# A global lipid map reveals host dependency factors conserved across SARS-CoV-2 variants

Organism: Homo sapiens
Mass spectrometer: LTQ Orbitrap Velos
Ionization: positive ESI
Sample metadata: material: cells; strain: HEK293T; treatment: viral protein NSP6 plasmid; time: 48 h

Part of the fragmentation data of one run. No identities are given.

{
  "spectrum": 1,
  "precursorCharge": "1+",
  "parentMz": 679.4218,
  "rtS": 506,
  "mz": [184.0187,247.2008,335.3395,353.2342,486.4026,530.5926,619.3578,621.4957,661.6091,662.4344],
  "intensity": [0.029,0.028,0.032,0.030,0.030,0.034,0.064,0.056,0.218,1.000]
}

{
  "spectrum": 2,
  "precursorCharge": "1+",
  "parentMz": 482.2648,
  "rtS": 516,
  "mz": [104.1076,167.9807,184.0744,421.2113,439.2207,482.2628],
  "intensity": [0.232,0.406,0.039,1.000,0.049,0.809]
}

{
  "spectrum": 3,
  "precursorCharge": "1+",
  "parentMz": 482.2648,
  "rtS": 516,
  "mz": [104.1416,167.9426,421.1933,465.1674],
  "intensity": [0.023,0.151,1.000,0.162]
}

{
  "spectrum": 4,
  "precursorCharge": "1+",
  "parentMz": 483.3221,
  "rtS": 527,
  "mz": [125.0466,171.1646,227.1507,321.3467,401.2120,425.4156,436.9734,465.4283,466.4023,474.8513],
  "intensity": [0.171,0.222,1.000,0.127,0.503,0.157,0.129,0.524,0.688,0.302]
}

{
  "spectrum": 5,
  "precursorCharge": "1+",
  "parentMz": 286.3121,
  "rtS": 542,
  "mz": [268.2651,286.3133],
  "intensity": [0.347,1.000]
}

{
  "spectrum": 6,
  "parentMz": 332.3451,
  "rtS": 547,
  "mz": [116.0929,176.9754,202.1749,240.2653,262.1894,270.3365,304.2566,313.3666,314.2921,315.1699],
  "intensity": [0.042,0.050,0.062,0.072,0.045,0.082,0.069,1.000,0.473,0.107]
}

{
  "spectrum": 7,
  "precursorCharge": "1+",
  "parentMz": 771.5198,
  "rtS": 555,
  "mz": [365.0523,529.1169,530.1809,586.4165,642.2952,689.2589,712.3385,713.5982,753.5161,754.4988],
  "intensity": [0.214,0.815,1.000,0.250,0.325,0.757,0.208,0.305,0.407,0.195]
}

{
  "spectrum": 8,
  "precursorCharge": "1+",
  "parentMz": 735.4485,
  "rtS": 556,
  "mz": [301.2526,435.3862,457.3547,458.4432,631.5288,639.5371,653.2469,661.5472,677.4418,717.7980],
  "intensity": [0.120,0.114,1.000,0.101,0.075,0.067,0.068,0.528,0.078,0.086]
}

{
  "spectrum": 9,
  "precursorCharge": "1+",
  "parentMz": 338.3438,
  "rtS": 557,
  "mz": [88.0993,101.0098,147.1350,254.0237,275.1905,296.3208,302.2108,310.3395,320.3909,321.3066],
  "intensity": [0.372,0.048,0.049,0.095,0.057,0.053,0.081,0.056,0.346,1.000]
}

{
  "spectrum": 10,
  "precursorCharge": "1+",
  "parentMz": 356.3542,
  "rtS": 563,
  "mz": [106.0847,184.1371,249.1724,282.2876,295.2803,297.3548,298.9757,337.3365,338.3811],
  "intensity": [0.097,0.082,0.054,0.033,0.073,0.030,0.043,0.027,1.000]
}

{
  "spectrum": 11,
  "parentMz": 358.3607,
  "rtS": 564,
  "mz": [228.2381,233.2968,242.2588,266.3141,267.0554,268.3153,314.1036,339.3087,340.4228,341.1923],
  "intensity": [0.048,0.024,0.024,0.161,0.040,0.277,0.063,1.000,0.508,0.122]
}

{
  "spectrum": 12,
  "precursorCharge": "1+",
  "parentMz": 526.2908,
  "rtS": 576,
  "mz": [167.9803,185.9924,283.2666,465.2378,483.2486,526.2907],
  "intensity": [0.227,0.021,0.022,1.000,0.061,0.885]
}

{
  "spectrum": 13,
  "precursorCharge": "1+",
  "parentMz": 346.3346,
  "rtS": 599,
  "mz": [97.0420,121.0872,122.1449,135.1324,253.2502,254.2578,271.2562,272.2641,290.2205,328.3090],
  "intensity": [0.049,0.080,0.070,0.096,0.131,0.439,0.322,1.000,0.157,0.188]
}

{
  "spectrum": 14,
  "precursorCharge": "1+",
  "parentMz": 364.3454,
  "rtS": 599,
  "mz": [254.3083,272.3354,289.3239,290.3299,345.4255,346.3991],
  "intensity": [0.237,1.000,0.069,0.733,0.145,0.600]
}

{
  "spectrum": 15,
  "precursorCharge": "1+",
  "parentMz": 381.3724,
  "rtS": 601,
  "mz": [99.8769,127.0397,162.8809,183.0847,215.7945,243.0728,286.9393,303.9274,354.1182],
  "intensity": [0.929,1.000,0.883,0.869,0.809,0.837,0.963,0.888,0.979]
}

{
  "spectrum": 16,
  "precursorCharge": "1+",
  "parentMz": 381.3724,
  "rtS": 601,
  "mz": [205.2438,209.2051,257.2648,282.1457,307.2069,321.3319,322.8730,325.3931,349.4021,364.4387],
  "intensity": [0.032,0.032,0.040,0.027,0.029,0.041,0.031,0.037,0.024,1.000]
}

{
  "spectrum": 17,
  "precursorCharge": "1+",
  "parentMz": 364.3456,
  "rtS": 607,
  "mz": [253.2749,254.2710,270.3345,271.3224,272.2722,290.2274,344.3825,345.3681,346.3391],
  "intensity": [0.076,0.230,0.037,0.239,1.000,0.784,0.025,0.172,0.616]
}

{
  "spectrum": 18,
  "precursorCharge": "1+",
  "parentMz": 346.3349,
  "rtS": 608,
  "mz": [98.1252,113.1341,121.1512,135.1264,253.2847,254.3074,271.3261,272.3095,290.2684,298.3393],
  "intensity": [0.038,0.037,0.067,0.064,0.103,0.441,0.207,1.000,0.185,0.052]
}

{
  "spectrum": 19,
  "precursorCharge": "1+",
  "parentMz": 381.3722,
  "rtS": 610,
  "mz": [105.9315,185.7832,192.1340,232.1828,254.0730,288.7776,311.0084,360.2350],
  "intensity": [0.952,0.925,0.884,0.841,0.985,0.856,1.000,0.936]
}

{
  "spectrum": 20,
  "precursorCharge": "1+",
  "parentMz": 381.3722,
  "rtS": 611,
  "mz": [137.0872,210.9850,289.2296,292.7189,307.2838,321.2075,323.2164,353.2581,363.2514,364.3291],
  "intensity": [0.079,0.087,0.119,0.110,0.079,0.123,0.116,0.115,1.000,0.464]
}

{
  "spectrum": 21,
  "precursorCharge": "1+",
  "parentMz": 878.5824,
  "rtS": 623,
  "mz": [527.4553,637.2537,675.5269,692.4760,693.3304,731.4194,747.8888,748.8683,749.5533,805.3886],
  "intensity": [0.315,0.338,0.221,0.285,0.796,1.000,0.218,0.468,0.977,0.202]
}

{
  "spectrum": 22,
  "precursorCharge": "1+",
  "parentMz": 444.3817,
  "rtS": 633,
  "mz": [273.7979,294.0406,301.2932,304.2385,338.3636,345.4186,359.2548,363.1702,386.3844,427.4387],
  "intensity": [0.285,0.193,0.222,0.268,0.331,0.157,0.149,0.322,0.282,1.000]
}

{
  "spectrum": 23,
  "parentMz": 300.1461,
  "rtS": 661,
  "mz": [168.9822,184.0018,268.2639,276.7127,300.1461],
  "intensity": [0.007,0.006,0.020,0.007,1.000]
}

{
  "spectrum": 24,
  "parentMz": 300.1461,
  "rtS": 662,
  "mz": [125.0094,170.1714,184.1472,210.1937,225.1094,252.1802,270.2338,271.2051,282.2593,283.2260],
  "intensity": [0.040,0.093,0.037,0.092,0.060,0.063,0.052,0.111,1.000,0.703]
}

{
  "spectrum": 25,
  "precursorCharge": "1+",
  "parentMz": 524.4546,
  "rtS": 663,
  "mz": [133.0865,166.7908,177.1126,184.0752,209.8131,283.1781,302.1740,330.3316,413.7160,424.4674],
  "intensity": [1.000,0.057,0.276,0.062,0.062,0.182,0.057,0.061,0.061,0.057]
}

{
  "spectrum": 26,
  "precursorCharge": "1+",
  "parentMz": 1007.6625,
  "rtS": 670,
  "mz": [309.0684,642.1567,789.5461,890.9822,909.8425,922.4974,925.2847,948.9382,990.9279,997.0389],
  "intensity": [0.403,0.543,0.389,0.469,0.528,0.935,1.000,0.513,0.546,0.717]
}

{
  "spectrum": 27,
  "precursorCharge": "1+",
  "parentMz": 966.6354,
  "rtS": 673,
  "mz": [658.8596,771.6442,791.0789,796.6965,801.4330,819.6131,884.5306,893.6390,931.6930,948.8203],
  "intensity": [0.349,0.404,0.373,0.482,0.680,0.407,1.000,0.724,0.986,0.628]
}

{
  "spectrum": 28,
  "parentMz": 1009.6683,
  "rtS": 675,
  "mz": [479.4728,662.3541,663.1564,746.5973,763.6710,838.2625,939.6870,951.5558,978.0721,991.5486],
  "intensity": [0.288,0.354,0.316,0.404,0.263,0.397,0.290,1.000,0.552,0.399]
}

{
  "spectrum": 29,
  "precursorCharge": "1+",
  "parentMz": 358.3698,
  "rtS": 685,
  "mz": [102.0971,106.0830,145.1878,242.2218,248.2156,268.3102,283.8988,298.2824,300.2036,358.3723],
  "intensity": [0.040,0.049,0.066,0.041,0.048,0.265,0.094,0.053,0.093,1.000]
}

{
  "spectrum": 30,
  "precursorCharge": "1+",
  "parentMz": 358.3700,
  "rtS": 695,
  "mz": [133.1222,213.0993,268.3008,270.2004,296.3707,339.3809,340.3731,341.3813],
  "intensity": [0.052,0.025,0.099,0.064,0.022,0.117,1.000,0.102]
}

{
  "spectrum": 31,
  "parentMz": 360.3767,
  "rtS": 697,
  "mz": [122.1069,191.9709,214.9988,250.3087,285.2028,292.2266,302.1514,303.3660,342.4128,343.3068],
  "intensity": [0.117,0.156,0.116,0.101,0.103,0.127,0.224,0.089,1.000,0.226]
}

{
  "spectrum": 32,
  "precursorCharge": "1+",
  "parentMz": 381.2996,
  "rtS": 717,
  "mz": [380.2599,380.2817,380.3143,380.3520,380.4429,381.2298,381.2617,381.3007,381.3516],
  "intensity": [0.007,0.011,0.018,1.000,0.006,0.006,0.008,0.325,0.250]
}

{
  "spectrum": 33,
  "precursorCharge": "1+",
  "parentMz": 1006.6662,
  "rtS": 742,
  "mz": [599.2280,653.1264,708.1901,709.2570,747.3895,764.2223,765.3229,803.4459,819.9088,821.1524],
  "intensity": [0.081,0.164,0.089,0.450,0.116,0.250,1.000,0.081,0.112,0.607]
}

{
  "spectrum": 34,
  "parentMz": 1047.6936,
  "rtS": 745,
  "mz": [595.5203,629.7652,691.4750,796.0417,889.0065,931.6252,962.5818,965.4988,988.0011,1030.1239],
  "intensity": [0.178,0.261,1.000,0.430,0.302,0.214,0.159,0.231,0.419,0.267]
}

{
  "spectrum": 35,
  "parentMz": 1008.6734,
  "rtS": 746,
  "mz": [544.4794,655.3215,675.2183,710.0886,711.1761,765.6708,766.5737,767.3984,822.2906,823.2084],
  "intensity": [0.144,0.125,0.142,0.517,0.629,0.641,0.695,1.000,0.374,0.628]
}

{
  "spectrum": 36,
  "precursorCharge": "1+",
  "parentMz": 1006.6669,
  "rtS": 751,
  "mz": [653.1331,655.4071,708.6658,709.3711,731.5142,747.3396,765.1293,803.6135,819.8677,821.2114],
  "intensity": [0.198,0.164,0.141,0.423,0.125,0.173,1.000,0.119,0.165,0.719]
}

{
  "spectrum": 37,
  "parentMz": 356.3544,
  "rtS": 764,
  "mz": [264.2871,268.1429,269.1028,296.3386,312.3445,314.3639,327.3931,338.2894,339.1246,356.3590],
  "intensity": [0.047,0.045,0.043,0.056,0.049,0.628,0.072,1.000,0.215,0.533]
}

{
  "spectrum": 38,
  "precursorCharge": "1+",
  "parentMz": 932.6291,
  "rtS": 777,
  "mz": [631.7134,806.5798,848.5617,850.7263,872.4725,873.2185,874.4103,888.8732,893.9446,914.0536],
  "intensity": [0.309,0.387,0.339,0.656,0.370,0.374,0.285,0.484,1.000,0.635]
}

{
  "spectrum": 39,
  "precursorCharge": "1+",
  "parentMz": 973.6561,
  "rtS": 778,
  "mz": [555.4022,617.2607,635.6151,673.4203,801.7490,888.5176,907.6999,912.4457,935.4586,955.6764],
  "intensity": [1.000,0.689,0.331,0.224,0.400,0.195,0.214,0.200,0.165,0.312]
}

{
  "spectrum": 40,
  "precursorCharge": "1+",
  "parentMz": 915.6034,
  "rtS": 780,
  "mz": [442.3381,581.1876,637.3921,744.6974,830.3243,852.7600,857.5182,859.3074,868.5480,888.0984],
  "intensity": [0.387,0.236,0.215,0.234,0.388,0.340,1.000,0.353,0.243,0.480]
}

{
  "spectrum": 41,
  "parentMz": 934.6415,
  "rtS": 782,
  "mz": [675.5198,693.3582,731.4440,748.5083,749.4727,787.3983,852.3889,861.3622,874.5479,899.8809],
  "intensity": [0.156,0.319,0.291,0.271,1.000,0.340,0.386,0.266,0.276,0.158]
}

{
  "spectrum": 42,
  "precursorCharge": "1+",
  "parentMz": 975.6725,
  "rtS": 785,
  "mz": [287.0977,555.4620,632.4747,656.6014,711.5261,839.1946,890.5266,915.6861,918.5800,958.8151],
  "intensity": [0.431,0.245,0.310,0.512,0.294,0.338,0.469,0.898,0.375,1.000]
}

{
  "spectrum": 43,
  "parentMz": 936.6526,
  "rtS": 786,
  "mz": [637.3979,659.3850,694.1370,695.2109,733.4594,749.7240,750.5562,751.4000,851.5901,901.6702],
  "intensity": [0.389,0.371,0.280,0.390,0.507,0.530,0.829,1.000,0.492,0.810]
}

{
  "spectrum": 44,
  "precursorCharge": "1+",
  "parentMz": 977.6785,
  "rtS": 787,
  "mz": [640.8303,685.3235,717.3442,756.4328,878.0693,895.6362,917.4753,919.6613,933.1032,947.7085],
  "intensity": [0.319,0.634,0.337,0.480,0.500,0.366,1.000,0.252,0.202,0.224]
}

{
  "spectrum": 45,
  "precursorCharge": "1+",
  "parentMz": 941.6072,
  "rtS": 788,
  "mz": [632.5015,633.5532,661.5104,662.5266,663.5120],
  "intensity": [0.113,0.046,0.392,1.000,0.470]
}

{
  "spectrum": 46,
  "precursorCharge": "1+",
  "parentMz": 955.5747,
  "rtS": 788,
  "mz": [655.6825,663.3887,677.4796,695.4223,843.7101,852.7742,873.9125,899.6624,925.6696,927.9037],
  "intensity": [0.151,0.335,0.746,0.349,0.107,0.096,0.082,1.000,0.351,0.108]
}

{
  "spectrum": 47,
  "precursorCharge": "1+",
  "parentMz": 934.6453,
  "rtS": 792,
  "mz": [527.4323,691.9724,693.1864,731.4790,747.9221,749.2205,787.5641,804.7145,843.6420,899.6744],
  "intensity": [0.102,0.106,0.396,0.419,0.158,1.000,0.105,0.126,0.125,0.281]
}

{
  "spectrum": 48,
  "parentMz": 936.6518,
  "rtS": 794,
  "mz": [659.4407,694.5030,695.3609,733.5201,749.6695,750.5186,751.4740,807.3937,845.6927,901.7010],
  "intensity": [0.327,0.325,0.426,0.455,0.390,0.771,1.000,0.265,0.264,0.475]
}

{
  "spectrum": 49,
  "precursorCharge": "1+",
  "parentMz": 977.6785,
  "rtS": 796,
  "mz": [349.2004,629.2863,685.3279,685.9618,769.6443,874.4816,917.4860,920.6479,947.5576,959.8081],
  "intensity": [0.510,0.276,1.000,0.299,0.467,0.338,0.628,0.399,0.459,0.338]
}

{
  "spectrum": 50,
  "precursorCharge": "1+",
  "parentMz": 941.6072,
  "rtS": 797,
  "mz": [631.4227,632.4211,633.5035,640.5599,661.4183,662.4116,663.4190],
  "intensity": [0.043,0.088,0.061,0.040,0.424,1.000,0.639]
}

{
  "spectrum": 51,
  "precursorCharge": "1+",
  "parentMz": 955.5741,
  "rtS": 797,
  "mz": [621.4156,661.4877,663.4485,677.4238,843.5001,873.1475,897.7707,898.5423,899.5735,937.5903],
  "intensity": [0.023,0.055,0.029,0.049,0.188,0.023,0.038,0.091,1.000,0.052]
}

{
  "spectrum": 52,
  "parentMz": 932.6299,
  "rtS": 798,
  "mz": [259.2611,525.3516,787.4916,788.2182,825.5256,846.7512,874.6016,897.7674,900.5103,914.7088],
  "intensity": [0.223,0.432,0.552,0.290,0.294,0.483,0.684,1.000,0.912,0.737]
}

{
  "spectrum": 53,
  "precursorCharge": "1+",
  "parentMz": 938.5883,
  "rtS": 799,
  "mz": [259.2105,629.4913,630.5515,637.4666,638.4379,659.4139,660.4507,661.5275,662.4534,896.6450],
  "intensity": [0.045,0.080,0.116,0.105,0.173,0.554,1.000,0.470,0.487,0.104]
}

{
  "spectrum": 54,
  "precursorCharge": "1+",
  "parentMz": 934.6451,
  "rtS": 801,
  "mz": [693.5027,731.5489,748.6891,749.6212,752.7937,793.5676,849.5612,899.6985,902.3715,916.6356],
  "intensity": [0.688,0.675,1.000,0.779,0.432,0.289,0.286,0.417,0.428,0.748]
}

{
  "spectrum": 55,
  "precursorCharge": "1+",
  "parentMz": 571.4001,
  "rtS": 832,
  "mz": [203.1800,342.3761,377.8971,436.9131,465.4128,489.3962,511.3685,513.2943,553.6525,554.5848],
  "intensity": [0.255,0.265,0.235,0.551,0.264,0.221,0.333,0.297,0.489,1.000]
}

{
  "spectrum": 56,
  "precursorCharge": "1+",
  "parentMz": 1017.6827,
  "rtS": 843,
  "mz": [376.0786,376.8456,619.4734,751.5013,874.6686,877.1481,930.6110,949.4568,957.7949,960.5264],
  "intensity": [0.358,1.000,0.402,0.297,0.327,0.327,0.326,0.375,0.442,0.535]
}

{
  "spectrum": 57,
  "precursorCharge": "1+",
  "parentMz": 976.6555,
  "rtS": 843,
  "mz": [457.1835,513.2791,569.3549,621.7252,623.0898,675.4556,677.8831,679.0811,734.1838,735.2862],
  "intensity": [0.336,0.169,0.190,0.098,1.000,0.054,0.127,0.519,0.132,0.166]
}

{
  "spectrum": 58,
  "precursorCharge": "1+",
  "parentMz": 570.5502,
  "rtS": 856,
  "mz": [121.0685,135.0591,151.1602,207.1466,225.2096,254.2999,272.3225,328.3479,496.5465,553.4387],
  "intensity": [0.058,0.111,0.061,0.066,0.515,0.194,1.000,0.213,0.130,0.173]
}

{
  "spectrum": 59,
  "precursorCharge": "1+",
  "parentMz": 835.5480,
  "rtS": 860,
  "mz": [120.9666,168.0278,225.2229,266.0051,272.2988,570.5502,592.5294],
  "intensity": [0.076,0.205,0.023,1.000,0.034,0.261,0.048]
}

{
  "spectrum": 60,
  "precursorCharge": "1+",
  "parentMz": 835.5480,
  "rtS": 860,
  "mz": [265.9444,570.5334,592.5595,690.4392,691.3691,737.6091,835.5591],
  "intensity": [1.000,0.561,0.068,0.225,0.021,0.095,0.029]
}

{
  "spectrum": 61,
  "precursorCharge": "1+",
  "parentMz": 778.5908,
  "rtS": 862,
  "mz": [184.0745,185.0781,186.0788],
  "intensity": [1.000,0.250,0.104]
}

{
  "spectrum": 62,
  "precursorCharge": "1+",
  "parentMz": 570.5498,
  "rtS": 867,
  "mz": [121.0799,135.1210,225.2079,254.2612,272.2840,328.3647,371.2939,496.5596,552.5761,553.4359],
  "intensity": [0.094,0.149,0.546,0.249,1.000,0.208,0.153,0.108,0.193,0.306]
}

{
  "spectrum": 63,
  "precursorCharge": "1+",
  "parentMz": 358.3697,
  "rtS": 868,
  "mz": [106.1273,205.0475,248.2075,254.1729,266.3011,284.3087,339.3606,340.4051,341.3870,358.3721],
  "intensity": [0.160,0.040,0.050,0.047,0.194,0.070,0.323,1.000,0.318,0.665]
}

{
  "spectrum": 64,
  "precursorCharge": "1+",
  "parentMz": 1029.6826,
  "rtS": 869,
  "mz": [571.8819,652.2732,751.4596,897.6349,911.6687,944.4105,955.7853,969.6387,1010.9800,1012.0823],
  "intensity": [0.215,0.223,0.155,0.122,0.118,0.112,0.332,0.480,0.227,1.000]
}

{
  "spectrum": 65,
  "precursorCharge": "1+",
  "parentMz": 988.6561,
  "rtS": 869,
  "mz": [469.1960,525.2972,581.3687,633.8649,635.1263,691.0935,692.2171,693.3214,746.6168,747.3350],
  "intensity": [0.224,0.120,0.211,0.082,1.000,0.560,0.062,0.061,0.089,0.136]
}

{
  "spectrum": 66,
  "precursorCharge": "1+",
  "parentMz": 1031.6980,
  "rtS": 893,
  "mz": [219.1644,887.7372,913.5733,916.4416,946.6586,950.3598,970.9377,971.6688,995.3477,1013.2168],
  "intensity": [0.197,0.275,0.281,0.202,0.219,0.188,0.281,1.000,0.203,0.511]
}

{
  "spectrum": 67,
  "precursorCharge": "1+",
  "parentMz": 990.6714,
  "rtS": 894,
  "mz": [471.1368,527.2148,563.1531,583.2606,635.5490,637.0580,692.0897,693.0982,695.3323,749.0798],
  "intensity": [0.315,0.195,0.090,0.235,0.182,1.000,0.152,0.528,0.066,0.295]
}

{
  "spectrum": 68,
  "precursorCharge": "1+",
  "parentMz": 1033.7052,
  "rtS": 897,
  "mz": [531.4781,749.3398,773.5441,815.5209,879.5909,915.9313,948.6794,975.6019,1015.5670,1017.4371],
  "intensity": [0.418,0.417,0.458,0.423,1.000,0.643,0.468,0.452,0.505,0.759]
}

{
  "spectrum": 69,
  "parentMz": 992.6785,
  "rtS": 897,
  "mz": [472.2401,585.3649,637.6462,638.3621,639.2595,693.5273,694.4905,695.3289,750.1909,751.2443],
  "intensity": [0.346,0.355,1.000,0.985,0.953,0.601,0.811,0.506,0.393,0.412]
}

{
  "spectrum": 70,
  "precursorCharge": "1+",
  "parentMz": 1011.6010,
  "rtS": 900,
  "mz": [926.7009,929.6559,937.5604,950.4713,951.5473,953.4855,954.3441,955.6620,996.6295,1011.5969],
  "intensity": [0.105,0.089,0.083,0.105,0.191,1.000,0.082,0.226,0.069,0.961]
}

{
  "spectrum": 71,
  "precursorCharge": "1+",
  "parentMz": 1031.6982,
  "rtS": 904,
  "mz": [475.1356,675.2785,735.4628,803.3791,893.9026,895.7568,930.9796,971.6857,1014.3998,1017.2145],
  "intensity": [0.479,0.648,0.651,0.518,0.573,0.529,0.609,1.000,0.829,0.550]
}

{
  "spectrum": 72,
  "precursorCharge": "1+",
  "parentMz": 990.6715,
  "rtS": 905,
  "mz": [471.1811,527.1345,583.4141,636.2592,637.2035,692.3596,693.2271,731.3497,748.6489,905.5665],
  "intensity": [0.454,0.178,0.391,0.291,1.000,0.269,0.774,0.174,0.405,0.337]
}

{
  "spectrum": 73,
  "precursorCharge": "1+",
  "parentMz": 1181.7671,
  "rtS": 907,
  "mz": [533.2091,836.6921,880.9453,903.4431,1001.3957,1121.4426,1122.4468,1137.7792,1158.8088,1164.3419],
  "intensity": [0.386,0.740,0.518,1.000,0.533,0.434,0.370,0.460,0.594,0.613]
}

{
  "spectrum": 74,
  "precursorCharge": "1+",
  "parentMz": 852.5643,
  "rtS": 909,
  "mz": [184.0745,225.0612,286.9918,345.7976,435.1830,472.9424,534.9356,564.5615,839.1337,849.0279],
  "intensity": [1.000,0.052,0.369,0.049,0.051,0.053,0.052,0.048,0.048,0.056]
}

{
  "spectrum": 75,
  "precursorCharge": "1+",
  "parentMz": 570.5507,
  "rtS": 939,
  "mz": [121.0577,135.1197,137.1022,149.0797,151.1100,225.1087,254.2983,272.2453,328.2950,496.5706],
  "intensity": [0.051,0.123,0.051,0.070,0.046,0.543,0.251,1.000,0.167,0.137]
}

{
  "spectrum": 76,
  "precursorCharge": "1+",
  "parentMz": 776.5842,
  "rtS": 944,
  "mz": [184.0536,504.3619,522.3264,593.5756,717.5021,758.6291],
  "intensity": [0.423,0.463,1.000,0.022,0.084,0.061]
}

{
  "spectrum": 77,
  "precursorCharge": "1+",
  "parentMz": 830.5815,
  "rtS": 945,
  "mz": [266.0180,283.0143,570.7055,645.5223,743.5427,744.5473,748.8380,749.4603,772.5855,812.7339],
  "intensity": [0.104,0.118,0.279,0.109,1.000,0.143,0.122,0.128,0.108,0.191]
}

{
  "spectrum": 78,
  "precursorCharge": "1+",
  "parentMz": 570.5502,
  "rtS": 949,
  "mz": [121.0749,123.1124,135.0957,149.1190,225.1631,254.2867,271.3252,272.3114,328.3708,496.5562],
  "intensity": [0.049,0.053,0.099,0.075,0.426,0.238,0.062,1.000,0.114,0.115]
}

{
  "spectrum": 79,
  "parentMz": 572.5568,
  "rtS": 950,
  "mz": [135.1295,225.2365,226.2007,227.2362,254.2970,272.2595,273.3195,274.2978,330.3927,498.5971],
  "intensity": [0.129,0.457,0.470,0.137,0.116,0.684,1.000,0.307,0.092,0.157]
}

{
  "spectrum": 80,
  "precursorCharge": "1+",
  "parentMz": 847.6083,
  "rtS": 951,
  "mz": [222.0338,282.9974,285.0116,459.2755,509.1674,565.9042,662.7191,789.5851,816.4609,829.7349],
  "intensity": [0.900,0.496,0.346,0.366,0.396,0.376,0.414,1.000,0.355,0.665]
}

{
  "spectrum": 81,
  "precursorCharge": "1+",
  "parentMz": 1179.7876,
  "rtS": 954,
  "mz": [570.4182,808.6240,820.0996,874.5111,919.4800,941.4421,996.8359,1064.6008,1122.8263,1135.6417],
  "intensity": [0.641,0.563,0.629,0.710,0.521,0.664,0.522,0.569,1.000,0.501]
}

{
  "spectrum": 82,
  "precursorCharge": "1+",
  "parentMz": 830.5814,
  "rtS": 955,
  "mz": [460.2805,551.4738,570.5158,571.6146,575.4684,743.6104,744.4726,771.3152,772.5357,812.7523],
  "intensity": [0.082,0.069,0.149,0.137,0.077,1.000,0.186,0.306,0.461,0.111]
}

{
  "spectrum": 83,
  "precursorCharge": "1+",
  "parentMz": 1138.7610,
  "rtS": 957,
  "mz": [219.1757,415.1767,471.2413,563.2308,619.2943,675.3563,711.2823,731.4200,787.4818,843.5482],
  "intensity": [0.514,0.168,0.119,1.000,0.709,0.801,0.101,0.843,0.330,0.342]
}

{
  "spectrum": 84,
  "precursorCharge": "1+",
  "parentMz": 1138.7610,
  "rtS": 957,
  "mz": [563.2053,619.2711,675.3599,727.7178,729.1167,731.4020,785.1000,787.4426,841.1567,897.3843],
  "intensity": [0.333,0.352,0.514,0.142,0.993,0.757,1.000,0.161,0.695,0.191]
}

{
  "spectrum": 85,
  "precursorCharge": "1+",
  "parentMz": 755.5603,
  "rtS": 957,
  "mz": [95.0858,184.0745,185.0779,225.2225,254.2883,272.2981,299.2592,346.3342,359.3285,570.5501],
  "intensity": [0.080,0.477,0.095,0.086,0.062,0.101,0.074,0.077,0.050,1.000]
}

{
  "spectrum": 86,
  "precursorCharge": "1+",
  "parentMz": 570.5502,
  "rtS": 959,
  "mz": [123.0775,135.0520,137.0968,149.0957,225.1392,254.2863,271.2999,272.3079,328.3790,496.6809],
  "intensity": [0.066,0.104,0.059,0.078,0.444,0.210,0.067,1.000,0.126,0.092]
}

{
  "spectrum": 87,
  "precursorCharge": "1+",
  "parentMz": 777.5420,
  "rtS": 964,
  "mz": [110.0219,120.9668,184.0742,207.9994,570.5506,592.5326],
  "intensity": [0.035,0.123,0.034,1.000,0.286,0.102]
}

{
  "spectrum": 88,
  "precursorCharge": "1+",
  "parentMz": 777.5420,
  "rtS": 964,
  "mz": [207.9467,461.3073,535.3198,570.5662,592.5305,610.6289,679.6056,690.4897,717.4673,718.4567],
  "intensity": [1.000,0.033,0.044,0.656,0.284,0.032,0.245,0.769,0.049,0.048]
}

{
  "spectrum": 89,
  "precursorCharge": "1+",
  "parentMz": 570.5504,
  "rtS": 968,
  "mz": [123.0893,135.1202,137.1002,149.1285,158.2049,163.1693,207.2342,225.2207,272.3427,496.5998],
  "intensity": [0.064,0.099,0.068,0.054,0.046,0.043,0.066,0.506,1.000,0.133]
}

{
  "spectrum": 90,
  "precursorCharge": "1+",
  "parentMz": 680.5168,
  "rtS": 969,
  "mz": [184.0744,185.0780,186.0788],
  "intensity": [1.000,0.278,0.129]
}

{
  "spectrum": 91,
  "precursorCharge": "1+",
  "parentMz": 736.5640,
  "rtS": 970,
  "mz": [184.1017,340.3901,341.3785,450.3334,523.8990,595.5056,677.5145,678.6096,718.6158,719.6198],
  "intensity": [0.118,0.058,0.070,0.034,0.034,1.000,0.084,0.315,0.388,0.165]
}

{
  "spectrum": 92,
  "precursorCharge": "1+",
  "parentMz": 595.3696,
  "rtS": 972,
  "mz": [283.2720,329.1947,383.4073,461.7088,491.4110,521.3052,537.5532,560.3897,577.2665,577.8998],
  "intensity": [0.123,0.113,0.147,0.191,0.191,0.146,0.120,0.187,1.000,0.220]
}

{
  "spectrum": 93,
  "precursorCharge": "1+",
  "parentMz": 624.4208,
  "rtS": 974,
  "mz": [156.9113,338.4015,339.3917,340.4140,394.6968,464.3965,537.3438,565.4917,605.6440,606.4154],
  "intensity": [0.053,0.173,0.108,0.158,0.051,0.052,1.000,0.056,0.174,0.203]
}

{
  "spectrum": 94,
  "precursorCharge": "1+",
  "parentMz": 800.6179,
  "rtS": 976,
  "mz": [146.9825,184.0738,460.2529,461.2558,513.2394,595.4808,617.4553,712.4958,713.4945,741.4540],
  "intensity": [0.563,0.113,0.070,0.071,0.052,0.157,1.000,0.179,0.291,0.091]
}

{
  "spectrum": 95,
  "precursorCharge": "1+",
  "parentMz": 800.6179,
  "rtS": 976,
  "mz": [231.1068,459.2856,460.2800,461.3737,570.6661,617.4837,712.5469,713.5627,740.5565,741.4726],
  "intensity": [0.024,0.023,0.037,0.035,0.023,0.169,0.147,0.175,0.082,1.000]
}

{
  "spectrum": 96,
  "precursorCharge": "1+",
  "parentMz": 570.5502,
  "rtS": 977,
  "mz": [121.1014,123.0099,135.0654,149.0497,225.1225,254.2827,271.2626,272.2823,328.3107,496.4743],
  "intensity": [0.056,0.064,0.096,0.079,0.479,0.203,0.058,1.000,0.125,0.105]
}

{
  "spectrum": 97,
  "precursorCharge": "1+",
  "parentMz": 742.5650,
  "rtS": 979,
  "mz": [184.0589,299.3276,535.4764,570.5241,617.5768,618.4790,683.4070,684.4198,724.6694,725.6000],
  "intensity": [0.787,0.072,0.079,0.118,0.052,0.504,1.000,0.092,0.167,0.052]
}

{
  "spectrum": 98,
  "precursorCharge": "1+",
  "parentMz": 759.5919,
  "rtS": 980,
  "mz": [503.5388,572.4272,573.6451,618.5819,697.7679,699.5750,700.4858,701.5699,716.4852,741.7359],
  "intensity": [0.435,0.329,0.334,0.394,0.475,0.310,1.000,0.598,0.339,0.437]
}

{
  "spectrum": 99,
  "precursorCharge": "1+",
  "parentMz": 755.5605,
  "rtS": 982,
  "mz": [95.0864,184.0744,185.0788,225.2226,272.2984,299.2602,324.0382,359.3302,570.5507,739.2155],
  "intensity": [0.048,1.000,0.157,0.060,0.069,0.045,0.048,0.044,0.539,0.037]
}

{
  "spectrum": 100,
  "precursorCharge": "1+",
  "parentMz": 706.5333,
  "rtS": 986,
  "mz": [184.0745,185.0781,186.0789],
  "intensity": [1.000,0.279,0.124]
}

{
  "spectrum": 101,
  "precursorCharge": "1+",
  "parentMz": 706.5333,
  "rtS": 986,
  "mz": [184.0253,185.0170,186.0068],
  "intensity": [1.000,0.302,0.120]
}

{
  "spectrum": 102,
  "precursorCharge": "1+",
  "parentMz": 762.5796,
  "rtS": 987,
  "mz": [119.8751,131.1187,184.0743,207.0712,296.7584,311.1035,324.0496,380.2703,442.9435,731.1885],
  "intensity": [0.055,0.053,1.000,0.055,0.052,0.088,0.078,0.057,0.063,0.061]
}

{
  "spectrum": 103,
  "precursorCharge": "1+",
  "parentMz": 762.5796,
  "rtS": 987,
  "mz": [184.1164,476.3470,491.4467,550.4114,563.5961,577.4663,621.6168,703.6026,704.5399,744.5774],
  "intensity": [0.346,0.098,0.092,0.501,0.095,0.191,1.000,0.133,0.379,0.202]
}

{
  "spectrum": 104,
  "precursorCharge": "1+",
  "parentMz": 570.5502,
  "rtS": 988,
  "mz": [121.0821,135.1004,137.0322,149.1235,225.1629,254.2577,272.3074,496.5370,552.3840,553.3414],
  "intensity": [0.056,0.115,0.055,0.103,0.461,0.207,1.000,0.056,0.059,0.138]
}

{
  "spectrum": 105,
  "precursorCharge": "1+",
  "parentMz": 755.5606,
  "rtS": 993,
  "mz": [95.0866,184.0746,185.0779,222.0160,225.2232,359.3301,368.9363,570.5515,572.4779,619.5748],
  "intensity": [0.026,1.000,0.123,0.045,0.041,0.033,0.034,0.337,0.037,0.039]
}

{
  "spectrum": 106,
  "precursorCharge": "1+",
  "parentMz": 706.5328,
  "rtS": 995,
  "mz": [184.0745,185.0781,186.0790],
  "intensity": [1.000,0.278,0.120]
}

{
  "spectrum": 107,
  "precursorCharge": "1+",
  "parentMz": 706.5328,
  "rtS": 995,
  "mz": [184.0116,185.0178,186.0961],
  "intensity": [1.000,0.285,0.146]
}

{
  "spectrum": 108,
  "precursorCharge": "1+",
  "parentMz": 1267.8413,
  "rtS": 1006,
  "mz": [875.4667,982.9421,985.4149,1041.7175,1093.7091,1097.7959,1153.9117,1209.8038,1221.8058,1231.6909],
  "intensity": [0.333,0.341,0.398,0.543,0.191,1.000,0.328,0.631,0.302,0.239]
}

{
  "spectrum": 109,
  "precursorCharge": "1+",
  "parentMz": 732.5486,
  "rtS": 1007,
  "mz": [184.0511,185.0228,186.0313],
  "intensity": [1.000,0.290,0.113]
}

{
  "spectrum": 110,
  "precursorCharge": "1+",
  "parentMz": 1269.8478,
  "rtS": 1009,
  "mz": [293.2530,930.6506,985.7084,986.6583,1042.5322,1043.4602,1098.6406,1154.9302,1196.1162,1211.8315],
  "intensity": [0.200,0.228,0.321,0.531,1.000,0.604,0.772,0.216,0.208,0.354]
}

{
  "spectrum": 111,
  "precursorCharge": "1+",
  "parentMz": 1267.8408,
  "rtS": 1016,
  "mz": [649.3467,878.5110,881.6092,1041.9712,1084.8905,1097.7104,1103.3953,1192.2675,1211.9414,1231.9462],
  "intensity": [0.785,0.734,0.617,0.614,0.832,0.665,1.000,0.686,0.723,0.881]
}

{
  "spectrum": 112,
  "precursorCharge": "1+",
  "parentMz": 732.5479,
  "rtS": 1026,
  "mz": [184.0101,185.0129,185.9961],
  "intensity": [1.000,0.296,0.135]
}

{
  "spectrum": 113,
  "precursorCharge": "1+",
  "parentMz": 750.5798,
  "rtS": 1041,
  "mz": [184.0499,392.3940,437.4230,494.4189,565.6131,577.5696,609.5386,691.5660,692.6555,732.6642],
  "intensity": [0.243,0.129,0.096,0.093,0.142,0.200,0.736,0.328,1.000,0.196]
}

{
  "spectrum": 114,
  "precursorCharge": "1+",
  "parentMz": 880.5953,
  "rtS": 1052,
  "mz": [287.0159,530.4175,740.6130,793.5020,798.5282,820.5978,821.5920,822.6307,862.8037,880.5955],
  "intensity": [0.028,0.024,0.117,1.000,0.029,0.070,0.080,0.054,0.031,0.046]
}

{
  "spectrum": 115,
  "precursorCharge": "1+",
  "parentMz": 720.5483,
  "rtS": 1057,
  "mz": [184.0746,184.0984,185.0782,186.0790,720.5456],
  "intensity": [1.000,0.020,0.263,0.107,0.066]
}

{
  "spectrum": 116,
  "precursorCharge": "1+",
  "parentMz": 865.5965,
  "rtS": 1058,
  "mz": [679.6755,680.6417,778.8029,780.6298,783.5757,788.6691,805.7109,807.7357,819.7428,847.6472],
  "intensity": [0.111,1.000,0.078,0.217,0.033,0.055,0.078,0.102,0.053,0.162]
}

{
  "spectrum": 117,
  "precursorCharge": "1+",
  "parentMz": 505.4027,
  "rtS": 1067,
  "mz": [283.3375,306.3379,423.0093,443.6694,445.5327,463.3711,469.4926,473.3584,486.5408,488.4681],
  "intensity": [0.285,0.446,0.293,0.504,0.282,0.282,0.416,0.362,0.466,1.000]
}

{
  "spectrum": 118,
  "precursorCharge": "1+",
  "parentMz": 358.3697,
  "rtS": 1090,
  "mz": [121.1345,131.1076,138.0922,145.1642,200.1031,284.2630,340.3845,358.3721],
  "intensity": [0.022,0.043,0.020,0.083,0.027,0.081,1.000,0.694]
}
